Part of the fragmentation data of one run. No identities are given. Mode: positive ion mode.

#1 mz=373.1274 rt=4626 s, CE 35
(133.1043,0.147); (136.9715,0.039); (141.0117,0.065); (151.0595,0.090); (152.9860,0.043); (161.1016,0.163); (163.1420,0.080); (164.9806,0.376); (183.0269,0.273); (184.0517,0.204); (187.0519,0.759); (205.0791,1.000); (215.2178,0.045); (233.2124,0.080); (234.2413,0.120); (274.1451,0.034); (296.2643,0.042); (314.2865,0.076); (324.3353,0.069); (327.2201,0.109); (328.3707,0.035); (337.3487,0.055); (341.3278,0.239); (345.3134,0.052); (354.4217,0.189); (355.2553,0.408); (356.2704,0.408); (358.0743,0.044)

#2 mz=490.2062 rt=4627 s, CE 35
(161.1610,0.030); (165.0317,0.045); (183.0137,0.134); (186.9950,0.054); (205.1056,0.147); (211.1513,0.034); (278.0477,0.033); (327.3456,0.041); (337.2864,0.043); (345.2863,0.050); (351.6916,0.043); (372.9525,1.000); (398.6919,0.042); (421.2654,0.039); (430.0412,0.034); (433.4006,0.037); (447.3528,0.035); (458.0235,0.031); (462.0685,0.039); (471.3823,0.306); (472.3917,0.267); (473.2132,0.146); (474.5672,0.035); (480.5787,0.040)

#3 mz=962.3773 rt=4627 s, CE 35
(488.0400,0.273); (496.3548,0.253); (549.3675,0.712); (563.7098,0.180); (583.5114,0.175); (585.2582,0.261); (597.6540,0.278); (621.5773,0.335); (649.4893,0.665); (675.7070,0.335); (695.6546,0.221); (704.6476,0.436); (801.7534,0.239); (812.5668,0.223); (825.7642,0.305); (833.9369,0.380); (842.6270,1.000); (843.5726,0.708); (875.7664,0.418); (912.8639,0.175); (915.7551,0.263); (916.4874,0.337); (926.5507,0.288); (927.3062,0.369); (929.5606,0.198); (935.0257,0.483); (944.2639,0.895); (945.3777,0.721)

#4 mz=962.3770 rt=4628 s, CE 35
(277.1723,0.250); (462.2025,0.273); (471.5386,0.254); (483.4745,0.413); (571.9940,0.349); (665.2234,0.310); (679.4985,0.238); (704.4987,0.283); (724.3906,0.353); (725.9896,0.475); (738.9213,0.388); (743.5065,0.348); (779.1972,0.349); (783.2675,0.366); (816.6161,0.253); (833.6656,0.490); (841.6066,0.741); (842.5557,1.000); (843.5372,0.583); (873.5331,0.259); (904.7293,0.244); (911.4208,0.487); (917.5779,0.721); (918.9395,0.239); (928.5330,0.305); (940.1169,0.260); (944.0178,0.768); (944.7366,0.651)

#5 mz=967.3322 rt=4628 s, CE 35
(356.1045,0.600); (523.3285,0.474); (641.7224,0.548); (659.5970,0.376); (693.3824,0.760); (696.6630,0.482); (706.4462,0.553); (717.8872,0.794); (771.3560,0.396); (777.2366,0.487); (812.1653,0.792); (819.3051,1.000); (820.7679,0.532); (823.9814,0.532); (827.6700,0.660); (836.3655,0.452); (837.6745,0.575); (840.7431,0.380); (845.4323,0.639); (869.5488,0.424); (874.9894,0.908); (890.8283,0.660); (921.1518,0.407); (930.8241,0.507); (939.7490,0.496); (948.2402,0.622); (948.8687,0.510); (949.9761,0.739)

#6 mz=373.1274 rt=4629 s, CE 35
(133.0427,0.128); (137.0503,0.030); (141.0863,0.047); (151.0681,0.091); (153.0010,0.036); (161.1082,0.133); (163.0434,0.040); (164.9760,0.365); (183.0516,0.311); (183.9711,0.086); (187.0492,0.632); (193.1086,0.032); (205.0356,1.000); (215.1452,0.039); (233.0602,0.078); (234.2242,0.037); (327.2836,0.079); (337.1920,0.045); (341.2346,0.107); (355.2594,0.213); (356.3240,0.123)

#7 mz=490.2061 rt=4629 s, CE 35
(151.1149,0.041); (165.1974,0.132); (182.9532,0.240); (205.0806,0.106); (211.1444,0.074); (232.8475,0.053); (322.1950,0.052); (326.6864,0.065); (327.3304,0.049); (348.3442,0.031); (366.8810,0.035); (372.9957,1.000); (375.3929,0.038); (380.2784,0.036); (383.3664,0.041); (385.4491,0.035); (392.2146,0.051); (403.6623,0.067); (415.0179,0.036); (445.4748,0.091); (446.8562,0.049); (454.6535,0.070); (457.7121,0.064); (467.0566,0.051); (472.5159,0.296); (473.3398,0.079); (477.1261,0.033); (480.8690,0.074)

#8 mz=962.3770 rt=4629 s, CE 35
(411.3226,0.240); (590.2002,0.256); (616.5313,0.191); (685.7796,0.233); (705.5259,0.196); (731.1648,0.206); (776.2819,0.190); (785.1950,0.240); (795.5295,0.215); (801.0585,0.990); (815.6177,0.190); (821.7792,0.328); (834.6780,0.434); (840.7901,0.494); (841.5616,0.307); (842.4996,0.232); (843.1239,0.214); (848.1935,0.245); (901.0783,0.237); (901.7393,1.000); (908.7924,0.264); (916.8876,0.264); (923.2175,0.249); (929.8199,0.377); (930.8515,0.196); (940.0215,0.638); (944.3035,0.645); (944.9709,0.535)

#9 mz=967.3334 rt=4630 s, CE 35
(388.4323,0.268); (491.2947,0.458); (529.2921,0.246); (562.9677,0.379); (598.2104,0.495); (615.5881,0.240); (619.4669,0.252); (635.5923,0.459); (642.1020,0.350); (659.5539,0.325); (716.2649,0.365); (747.7224,0.367); (775.7191,0.285); (783.3934,0.589); (802.1227,0.412); (804.2153,0.580); (819.3880,0.393); (820.9454,0.261); (834.1661,0.302); (837.4233,0.365); (882.6349,0.451); (891.5052,0.309); (901.8022,0.342); (917.9197,0.519); (925.2349,0.304); (925.9225,0.340); (938.4114,0.329); (948.7109,1.000)

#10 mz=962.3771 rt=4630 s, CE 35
(392.0540,0.156); (429.7291,0.264); (583.4312,0.198); (644.1255,0.117); (680.4668,0.162); (703.3806,0.125); (733.4745,0.114); (786.5502,0.183); (796.3500,0.404); (798.2478,0.382); (799.4477,0.167); (801.4427,0.309); (802.2654,0.225); (824.3950,0.190); (825.8548,0.104); (836.6815,0.153); (841.5482,1.000); (843.2867,0.228); (868.7753,0.149); (874.8996,0.296); (889.7194,0.147); (891.7272,0.229); (899.9048,0.275); (902.5443,0.145); (911.5970,0.185); (915.9745,0.212); (943.7350,0.319); (944.8087,0.104)

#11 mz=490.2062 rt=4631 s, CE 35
(164.9874,0.038); (183.0071,0.151); (186.9383,0.054); (205.1838,0.158); (269.0673,0.042); (285.1967,0.048); (286.1538,0.039); (338.6916,0.042); (339.3600,0.045); (349.3199,0.042); (359.3300,0.045); (372.0404,0.147); (373.0196,1.000); (391.2862,0.041); (399.3599,0.055); (415.7442,0.044); (416.8736,0.096); (436.2871,0.040); (443.3020,0.051); (444.5229,0.070); (445.5172,0.095); (453.4642,0.066); (467.8482,0.042); (471.5025,0.471); (472.3390,0.316); (473.0921,0.068); (473.8137,0.074); (480.9920,0.082)

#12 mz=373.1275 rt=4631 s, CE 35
(133.0406,0.109); (151.0932,0.060); (161.0997,0.178); (162.9582,0.073); (165.0047,0.296); (177.1078,0.062); (182.9899,0.208); (184.0848,0.207); (185.1028,0.035); (187.0309,0.586); (205.1009,1.000); (232.9934,0.066); (234.2018,0.105); (284.7164,0.035); (287.2641,0.030); (313.2292,0.056); (314.2416,0.120); (324.2722,0.053); (326.2038,0.031); (327.2162,0.103); (329.1838,0.050); (337.1629,0.070); (341.3609,0.187); (355.2700,0.313); (356.2729,0.325); (358.1212,0.033)

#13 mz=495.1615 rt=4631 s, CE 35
(161.0305,0.043); (165.0479,0.037); (185.0746,0.115); (187.0996,0.111); (205.1348,0.150); (373.1244,0.054); (395.1666,1.000); (451.2259,0.095)

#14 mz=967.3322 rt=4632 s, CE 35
(329.3411,0.258); (459.2185,0.260); (591.4682,0.514); (624.7294,0.164); (637.3550,0.257); (654.3519,0.173); (655.2380,0.172); (659.6141,0.233); (698.8842,0.269); (706.8008,0.586); (762.4067,0.251); (764.7123,0.208); (782.4848,0.234); (794.6392,0.244); (804.3949,0.293); (808.3290,0.197); (811.7955,0.180); (837.6716,0.776); (841.6063,0.377); (847.3848,0.209); (886.5267,0.231); (911.4680,0.204); (921.5738,0.206); (930.6422,0.346); (931.6247,0.235); (936.9911,0.190); (948.0935,0.171); (949.0710,1.000)

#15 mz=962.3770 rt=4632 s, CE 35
(345.3701,0.244); (374.3905,0.219); (459.4071,0.151); (483.3291,0.171); (553.2396,0.172); (555.2994,0.408); (703.4864,0.493); (704.4705,0.243); (714.6535,0.203); (721.5707,0.295); (747.7788,0.134); (801.4228,0.141); (831.6702,0.148); (842.3784,1.000); (865.1409,0.217); (868.4222,0.710); (875.5124,0.227); (887.7281,0.196); (897.9689,0.343); (899.6004,0.390); (902.1400,0.871); (925.4630,0.224); (928.3130,0.151); (938.4459,0.543); (943.9504,0.451); (944.7153,0.143); (946.1021,0.211); (947.1094,0.234)

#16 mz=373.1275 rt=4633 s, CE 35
(133.0762,0.138); (137.0909,0.037); (141.0583,0.047); (142.0461,0.041); (151.1102,0.082); (152.9955,0.061); (161.0516,0.181); (163.0345,0.041); (164.9889,0.356); (177.0558,0.057); (183.0049,0.255); (184.0287,0.291); (187.1234,0.529); (205.0964,1.000); (215.1167,0.042); (233.0424,0.070); (234.2041,0.075); (307.2647,0.044); (312.2202,0.048); (314.3835,0.041); (323.1471,0.038); (327.1623,0.121); (337.3505,0.099); (341.4225,0.157); (354.2694,0.226); (355.2475,0.411); (356.3575,0.274); (363.4105,0.059)

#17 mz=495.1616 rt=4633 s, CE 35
(161.0756,0.038); (165.0230,0.049); (183.0220,0.033); (185.0770,0.107); (187.0025,0.129); (205.1070,0.144); (373.0261,0.051); (395.1509,1.000); (451.3447,0.098)

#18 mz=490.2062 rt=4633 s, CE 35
(145.1042,0.093); (165.0678,0.122); (169.1720,0.061); (183.0736,0.136); (195.1646,0.083); (205.0925,0.236); (327.3033,0.115); (335.2625,0.119); (337.2075,0.071); (341.4172,0.099); (349.4208,0.095); (361.2446,0.068); (370.0911,0.137); (373.0579,1.000); (391.2180,0.099); (400.9066,0.071); (417.3482,0.109); (425.6812,0.096); (433.2901,0.076); (446.9578,0.092); (454.4929,0.126); (456.4614,0.078); (457.4987,0.063); (471.4292,0.478); (472.4329,0.768); (473.2175,0.068); (474.5077,0.103); (475.8392,0.066)

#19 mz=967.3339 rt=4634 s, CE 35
(458.3072,0.288); (529.6332,0.281); (556.9713,0.366); (596.4594,0.357); (631.8331,0.260); (641.4897,0.602); (645.4991,0.286); (669.6269,0.281); (671.7839,0.428); (691.5681,0.261); (709.4234,0.871); (757.9116,0.293); (794.4156,0.280); (801.3600,0.282); (807.7681,0.283); (837.7084,0.597); (839.4795,0.338); (849.2422,0.282); (891.5757,1.000); (892.6363,0.562); (894.0517,0.415); (907.8340,0.278); (921.3598,0.271); (926.3801,0.320); (932.8238,0.283); (948.4379,0.615); (949.1434,0.763); (959.5869,0.299)

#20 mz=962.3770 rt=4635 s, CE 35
(427.1542,0.188); (554.5152,0.147); (593.4882,0.152); (637.7217,0.201); (642.5496,0.151); (657.8344,0.172); (665.4188,0.260); (690.7260,0.220); (703.4745,0.191); (747.2968,0.266); (783.4764,0.205); (796.6040,0.211); (819.5937,0.199); (823.5136,0.156); (832.3226,0.153); (833.8671,0.185); (841.3280,1.000); (842.6188,0.362); (845.8402,0.224); (878.5161,0.209); (887.6066,0.193); (908.3427,0.252); (917.7241,0.211); (919.2766,0.151); (925.9936,0.203); (929.8651,0.137); (933.9646,0.234); (943.7688,0.334)

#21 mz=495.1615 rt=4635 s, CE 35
(161.0435,0.044); (165.0724,0.042); (185.1249,0.130); (187.0422,0.130); (205.1072,0.145); (373.1470,0.053); (395.1684,1.000); (451.2525,0.091)

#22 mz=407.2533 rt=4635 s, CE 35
(347.3690,0.132); (362.3302,0.524); (375.3794,0.048); (379.2685,1.000); (390.4074,0.100)

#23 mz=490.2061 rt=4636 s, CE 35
(180.0983,0.071); (183.0583,0.139); (205.1575,0.095); (253.1818,0.097); (277.1884,0.098); (295.2463,0.082); (298.9905,0.087); (308.1870,0.124); (325.8573,0.239); (349.3867,0.068); (373.2695,0.452); (378.2451,0.067); (402.1786,0.129); (408.8142,0.101); (414.4402,0.076); (416.6966,0.094); (424.9249,0.114); (427.0414,0.069); (431.2864,0.080); (445.1890,0.103); (446.3780,0.130); (454.4022,0.158); (462.0105,0.082); (471.5388,1.000); (473.4815,0.135); (475.4015,0.103); (478.4474,0.111); (480.8188,0.195)

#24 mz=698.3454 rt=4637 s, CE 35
(391.4252,0.063); (551.4197,1.000); (569.4922,0.099); (623.5103,0.050)

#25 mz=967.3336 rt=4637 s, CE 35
(387.3566,0.235); (503.5101,0.189); (523.2094,0.123); (575.4566,0.273); (641.4788,0.179); (642.6479,0.152); (685.2635,0.151); (703.6087,0.141); (725.4207,0.199); (744.1695,0.135); (751.3980,0.142); (793.4890,0.172); (819.7929,0.143); (832.0927,0.125); (837.4550,0.296); (838.7540,0.125); (839.4022,0.233); (851.3684,0.175); (860.8202,0.221); (873.7057,0.209); (874.5015,0.209); (908.5800,0.181); (923.0870,0.210); (930.4103,0.257); (940.1375,0.140); (945.1909,0.246); (948.5938,1.000); (949.5368,0.202)

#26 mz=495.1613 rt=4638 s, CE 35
(161.0733,0.038); (165.0657,0.048); (185.1228,0.107); (187.0841,0.101); (205.0587,0.139); (373.0444,0.056); (395.2006,1.000); (451.3828,0.094); (477.2742,0.032)

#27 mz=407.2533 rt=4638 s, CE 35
(347.3629,0.124); (362.3482,0.478); (375.3156,0.061); (379.3166,1.000); (389.3991,0.043); (390.3246,0.126)

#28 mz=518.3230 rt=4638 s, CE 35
(184.0129,0.365); (500.4259,1.000)

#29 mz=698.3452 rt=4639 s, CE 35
(391.3669,0.063); (551.4280,1.000); (569.3386,0.106); (623.3945,0.055)

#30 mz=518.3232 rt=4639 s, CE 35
(184.0302,0.343); (500.4383,1.000)

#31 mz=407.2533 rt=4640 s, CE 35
(264.2026,0.041); (296.1818,0.030); (347.3674,0.138); (362.3652,0.568); (375.3402,0.054); (379.2927,1.000); (389.4270,0.050); (390.3196,0.118)

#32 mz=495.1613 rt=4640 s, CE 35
(161.0921,0.031); (165.0606,0.050); (185.1028,0.116); (187.0348,0.134); (205.1285,0.116); (373.1411,0.046); (395.1586,1.000); (451.3297,0.094); (476.5047,0.055)

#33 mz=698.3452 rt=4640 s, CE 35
(391.3081,0.072); (551.4458,1.000); (552.4630,0.307); (569.3186,0.118); (570.4907,0.033); (623.4443,0.056)

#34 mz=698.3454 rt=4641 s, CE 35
(391.3779,0.060); (551.4282,1.000); (569.4481,0.098); (623.4025,0.056)

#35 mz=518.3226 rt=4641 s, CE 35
(184.0613,0.342); (500.4208,1.000)

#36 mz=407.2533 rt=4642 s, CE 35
(264.2314,0.038); (347.2899,0.146); (361.3164,0.148); (362.3139,0.640); (375.2995,0.072); (379.2779,1.000); (389.3676,0.069); (390.3222,0.108)

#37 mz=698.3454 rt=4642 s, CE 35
(391.3987,0.064); (551.4086,1.000); (552.4691,0.339); (569.3724,0.121); (570.3561,0.044); (623.4377,0.046)

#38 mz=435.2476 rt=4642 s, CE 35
(403.3086,1.000); (417.1111,0.037)

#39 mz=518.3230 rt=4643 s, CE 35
(184.1091,0.385); (500.4245,1.000)

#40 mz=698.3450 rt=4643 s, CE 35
(391.4143,0.062); (466.3727,0.033); (551.4249,1.000); (569.4440,0.106); (623.4512,0.056)

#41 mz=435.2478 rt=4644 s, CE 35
(403.2876,1.000); (417.2903,0.032)

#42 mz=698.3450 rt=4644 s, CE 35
(391.3823,0.064); (551.4144,1.000); (552.4532,0.416); (569.3614,0.124); (570.4753,0.046); (623.4741,0.054)

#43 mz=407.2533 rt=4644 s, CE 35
(347.2923,0.138); (361.3475,0.133); (362.2992,0.630); (375.2335,0.048); (379.3625,1.000); (389.2841,0.072); (390.4097,0.117)

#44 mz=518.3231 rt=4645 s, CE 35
(184.0873,0.326); (500.4274,1.000)

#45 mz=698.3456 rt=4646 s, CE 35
(391.3318,0.070); (551.4179,1.000); (569.4023,0.110); (623.4750,0.061)

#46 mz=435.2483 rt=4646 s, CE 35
(403.2600,1.000); (417.4127,0.035)

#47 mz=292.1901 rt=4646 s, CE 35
(108.9737,0.050); (132.9565,0.264); (147.0590,0.064); (148.0502,0.763); (259.2371,0.219); (274.2354,0.047); (275.1826,1.000)

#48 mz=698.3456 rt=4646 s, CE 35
(391.3271,0.087); (466.2797,0.040); (551.4482,1.000); (552.4431,0.471); (569.3053,0.141); (570.3886,0.060); (623.4171,0.061)

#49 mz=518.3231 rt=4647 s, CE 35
(184.0917,0.320); (500.4146,1.000)

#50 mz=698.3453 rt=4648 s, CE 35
(391.3913,0.068); (551.4293,1.000); (569.3970,0.096); (623.4201,0.057)

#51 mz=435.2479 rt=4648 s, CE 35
(403.3171,1.000); (417.4155,0.037)

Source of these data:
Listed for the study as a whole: Petroselinum crispum, blank sample
Instrument: LTQ-FT (Thermo Fisher Scientific)
Sample: treatment: cultivation shelf grown; tissue: root; cultivar: Paramount; organism: Petroselinum crispum
Data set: LC-MS analysis of parsley
